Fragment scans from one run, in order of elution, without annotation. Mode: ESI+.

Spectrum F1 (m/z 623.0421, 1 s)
540.006 100
477.989 39
558.016 36
475.994 22
393.971 22
455.988 19
413.977 14
415.973 13
541.009 11
331.954 10
351.961 8
289.942 7
457.984 6
559.017 5

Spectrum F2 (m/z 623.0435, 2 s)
540.006 100
477.988 42
558.017 26
393.971 18
475.992 16
455.988 14
415.973 14
541.007 11
413.977 10
331.953 8
351.961 8
289.943 6
559.020 5
457.982 5

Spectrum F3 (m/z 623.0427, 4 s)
540.006 100
477.990 39
558.016 32
475.994 21
393.970 17
455.989 15
413.977 13
541.009 12
415.974 11
331.954 9
457.982 6
478.988 6
351.961 5
559.020 4

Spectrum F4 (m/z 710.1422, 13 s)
89.107 100
72.081 68
602.027 12
708.020 11
690.005 9
582.016 4
691.006 4
90.109 3
688.010 3

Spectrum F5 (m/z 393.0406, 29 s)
156.980 100
174.991 84
193.002 51
275.009 18
138.970 14
110.976 8
211.012 7
293.018 7
175.995 4
157.984 4
256.996 3
146.997 2

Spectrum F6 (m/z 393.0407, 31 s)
156.981 100
174.992 85
193.002 46
275.007 13
138.970 12
110.976 9
175.995 8
211.012 6
157.983 6
293.018 5
128.986 3
194.005 3
256.997 3

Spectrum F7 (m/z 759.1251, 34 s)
622.030 100
121.065 39
138.091 16
623.029 12
139.095 4
122.066 4
624.034 3

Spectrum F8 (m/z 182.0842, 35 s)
91.054 100
107.049 37
95.049 32
119.049 19
77.039 16
65.039 12
123.044 10
105.044 9
136.076 6
92.057 6
120.055 5
117.058 5
56.942 3
103.054 3

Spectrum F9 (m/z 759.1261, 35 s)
622.028 100
121.065 37
138.091 25
623.030 15
122.067 3
624.032 3
139.096 2

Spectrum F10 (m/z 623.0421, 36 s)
540.007 100
558.017 38
477.989 32
475.993 23
393.973 18
415.975 13
455.987 13
541.007 12
413.974 11
331.953 7
351.961 5
395.969 5
353.956 5
457.989 4

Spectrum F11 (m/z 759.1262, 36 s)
622.030 100
121.064 47
138.091 21
623.032 17
624.039 3
122.067 3
139.092 3

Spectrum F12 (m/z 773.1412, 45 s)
152.107 100
121.064 31
153.110 15
157.081 6
644.016 4
122.068 4

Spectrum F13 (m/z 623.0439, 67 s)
540.006 100
558.016 39
477.989 35
475.994 22
393.970 21
455.987 16
415.972 13
413.975 12
541.009 12
331.955 8
351.959 6
457.981 6
371.966 5

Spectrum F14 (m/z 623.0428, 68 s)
540.005 100
477.990 36
558.016 32
475.993 21
455.988 18
393.970 18
415.973 9
413.974 9
541.006 8
351.959 6
331.956 6
457.981 6
478.988 5

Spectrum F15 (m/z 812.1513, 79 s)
191.119 100
160.076 57
192.119 17
161.077 11
148.076 8
132.088 5

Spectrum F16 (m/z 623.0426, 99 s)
540.006 100
477.989 28
558.017 27
475.994 16
455.985 16
413.979 15
393.969 14
415.973 12
541.006 9
331.953 7
457.981 6
269.937 5
351.958 5

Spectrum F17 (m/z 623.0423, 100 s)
540.006 100
477.988 47
558.018 36
475.992 21
393.973 20
455.987 17
413.976 14
331.954 14
541.009 13
415.972 13
353.958 6
395.966 5
457.984 5
329.960 4

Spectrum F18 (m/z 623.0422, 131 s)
540.006 100
558.015 36
477.990 31
393.970 16
455.987 15
475.995 15
541.006 13
415.971 12
413.980 10
457.982 6
351.962 5
353.956 5
559.016 5
331.955 5

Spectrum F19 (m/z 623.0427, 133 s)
540.005 100
477.990 37
558.017 28
475.992 22
393.972 18
455.988 15
541.008 14
415.974 12
413.978 11
331.953 8
351.960 7
353.957 6
395.964 6
289.943 5

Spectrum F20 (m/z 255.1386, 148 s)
148.111 100
84.081 31
133.088 21
132.080 16
134.096 15
175.122 15
118.064 15
120.081 14
94.064 11
163.122 9
122.061 9
146.099 9
107.071 8
130.064 8

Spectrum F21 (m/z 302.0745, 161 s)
167.016 100
139.021 91
185.026 35
111.027 16
179.016 14
213.022 14
168.020 9
97.011 7
141.017 7
140.025 5
141.034 5
107.050 5
125.007 5
149.001 4

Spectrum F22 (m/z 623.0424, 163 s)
540.007 100
477.990 36
558.017 36
393.970 22
455.986 22
475.993 22
413.975 14
541.010 11
331.952 10
351.960 7
415.972 7
289.945 6
457.981 5
559.017 5

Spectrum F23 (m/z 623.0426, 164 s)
540.007 100
477.991 36
558.016 32
475.991 17
455.990 17
393.969 15
413.978 14
415.970 14
541.014 10
351.960 8
331.951 6
395.966 6
457.981 5
289.947 5

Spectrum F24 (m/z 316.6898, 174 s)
239.150 100
116.070 54
180.102 29
215.138 23
112.087 22
211.155 17
240.155 16
72.080 14
185.104 14
127.038 11
70.065 10
226.136 10
99.046 9
195.114 9

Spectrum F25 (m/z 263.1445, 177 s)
145.028 100
177.054 62
117.033 54
149.060 54
120.081 27
89.039 17
239.025 12
134.036 11
103.054 11
221.012 10
203.002 7
135.041 6
150.064 6
123.043 6

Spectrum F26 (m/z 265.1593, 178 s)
145.028 100
117.033 74
177.054 58
149.060 35
89.039 28
120.081 13
134.036 12
146.031 7
118.038 7
103.053 6
178.057 5
106.043 4
91.054 4
150.064 4

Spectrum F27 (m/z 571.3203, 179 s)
230.114 100
215.139 42
243.132 20
231.114 12
72.079 10
213.088 9
216.145 9
278.188 7
230.048 6
329.179 6
264.035 6
148.108 5
134.079 5
226.120 5

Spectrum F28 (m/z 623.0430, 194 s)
540.007 100
477.990 36
558.018 28
475.994 21
393.969 16
455.989 15
541.008 14
415.970 12
351.960 9
413.979 9
331.953 7
457.977 6
125.992 6
373.969 5

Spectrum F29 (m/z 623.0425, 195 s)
540.007 100
558.016 33
477.986 26
475.995 18
393.970 14
455.987 12
413.978 10
415.971 10
541.010 9
351.958 7
331.952 6
457.982 5
395.971 4
478.981 4

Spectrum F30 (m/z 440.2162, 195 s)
437.236 100
438.239 69
255.174 11
283.170 7
229.153 5
120.083 5
175.115 4
284.170 4
264.137 3

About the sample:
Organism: Homo sapiens
Acquired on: maXis
Preparation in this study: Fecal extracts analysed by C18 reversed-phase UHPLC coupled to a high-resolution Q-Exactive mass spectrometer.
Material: feces
Clinical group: Crohn's disease
Project: IBD Severity Part 2 Human Samples
Keywords: Human, IBD, Fecal, Serum
